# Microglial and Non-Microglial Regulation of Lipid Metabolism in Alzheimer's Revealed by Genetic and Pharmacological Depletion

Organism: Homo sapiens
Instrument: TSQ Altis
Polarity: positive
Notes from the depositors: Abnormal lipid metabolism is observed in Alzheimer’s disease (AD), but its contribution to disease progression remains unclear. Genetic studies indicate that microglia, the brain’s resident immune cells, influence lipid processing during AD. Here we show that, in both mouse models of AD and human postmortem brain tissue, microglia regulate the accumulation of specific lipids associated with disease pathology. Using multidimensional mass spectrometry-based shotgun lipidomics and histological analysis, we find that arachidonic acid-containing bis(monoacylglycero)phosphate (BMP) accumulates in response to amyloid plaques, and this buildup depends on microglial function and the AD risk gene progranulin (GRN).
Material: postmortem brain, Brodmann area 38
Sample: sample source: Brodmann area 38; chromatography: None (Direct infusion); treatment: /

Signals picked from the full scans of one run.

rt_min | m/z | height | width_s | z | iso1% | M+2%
0.06 | 508.0 | 1.8e5 | 3 | - | - | -
0.11 | 726.8 | 1.5e5 | 6 | - | - | -
0.14 | 748.7 | 3.2e5 | 4 | - | - | -
0.14 | 683.7 | 3.2e5 | 6 | - | - | -
0.15 | 718.4 | 2.7e5 | 4 | - | - | -
